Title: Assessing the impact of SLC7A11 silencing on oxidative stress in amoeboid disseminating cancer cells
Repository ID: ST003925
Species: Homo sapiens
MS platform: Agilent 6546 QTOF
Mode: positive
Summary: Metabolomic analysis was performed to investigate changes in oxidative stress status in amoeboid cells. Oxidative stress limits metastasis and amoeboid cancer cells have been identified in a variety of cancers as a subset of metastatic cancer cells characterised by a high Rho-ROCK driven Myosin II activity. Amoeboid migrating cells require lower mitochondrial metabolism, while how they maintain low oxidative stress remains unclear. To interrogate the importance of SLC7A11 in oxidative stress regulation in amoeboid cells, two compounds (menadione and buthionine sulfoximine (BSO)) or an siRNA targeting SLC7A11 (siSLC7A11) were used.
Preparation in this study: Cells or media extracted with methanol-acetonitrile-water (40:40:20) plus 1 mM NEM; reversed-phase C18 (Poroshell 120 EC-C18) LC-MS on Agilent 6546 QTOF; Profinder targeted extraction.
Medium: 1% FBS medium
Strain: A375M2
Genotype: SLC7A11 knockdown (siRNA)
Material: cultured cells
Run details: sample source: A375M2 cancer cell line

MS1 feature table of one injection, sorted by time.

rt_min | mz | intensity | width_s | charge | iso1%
10.78 | 212.036 | 5.4e3 | 12 | - | -
10.78 | 633.332 | 5.3e3 | 9 | 2 | 62
10.78 | 761.990 | 5.1e3 | 11 | - | -
10.79 | 395.104 | 2.0e4 | 14 | 1 | 19
10.79 | 265.102 | 1.1e4 | 15 | - | -
10.79 | 586.028 | 1.1e4 | 14 | - | -
10.79 | 158.026 | 7.2e3 | 14 | - | -
10.79 | 833.465 | 5.5e3 | 4 | - | -
10.79 | 113.005 | 5.0e3 | 10 | - | -
10.81 | 201.068 | 6.1e3 | 17 | - | -
10.83 | 996.618 | 6.7e3 | 7 | - | -
10.83 | 655.347 | 5.6e3 | 5 | - | -
10.83 | 323.144 | 4.7e3 | 15 | - | -
10.86 | 260.184 | 1.3e4 | 4 | - | -
10.86 | 202.051 | 5.1e3 | 12 | - | -
10.88 | 416.084 | 1.1e4 | 14 | - | -
10.88 | 450.241 | 9.0e3 | 4 | - | -
10.88 | 396.099 | 6.0e3 | 12 | - | -
10.91 | 116.088 | 6.2e3 | 6 | - | -
10.91 | 236.909 | 5.0e3 | 21 | - | -
10.93 | 315.093 | 8.4e3 | 4 | - | -
10.94 | 1007.055 | 5.7e3 | 5 | - | -
10.96 | 301.111 | 1.6e4 | 6 | - | -
10.96 | 115.086 | 1.3e4 | 4 | - | -
10.96 | 101.070 | 1.3e4 | 6 | - | -
10.96 | 574.281 | 1.2e4 | 4 | - | -
10.96 | 471.057 | 8.4e3 | 5 | - | -
10.98 | 209.090 | 9.7e3 | 6 | - | -
10.98 | 968.476 | 7.6e3 | 23 | 1 | 71
10.98 | 920.007 | 7.0e3 | 20 | - | -
10.98 | 985.886 | 6.9e3 | 5 | - | -
10.98 | 920.054 | 6.6e3 | 16 | - | -
10.98 | 920.097 | 6.3e3 | 6 | - | -
10.99 | 919.956 | 8.4e3 | 8 | - | -
10.99 | 1022.224 | 7.9e3 | 9 | - | -
10.99 | 968.582 | 7.4e3 | 11 | - | -
10.99 | 968.271 | 7.2e3 | 6 | - | -
10.99 | 968.316 | 7.2e3 | 11 | - | -
10.99 | 968.740 | 7.0e3 | 8 | - | -
10.99 | 158.026 | 6.0e3 | 4 | - | -
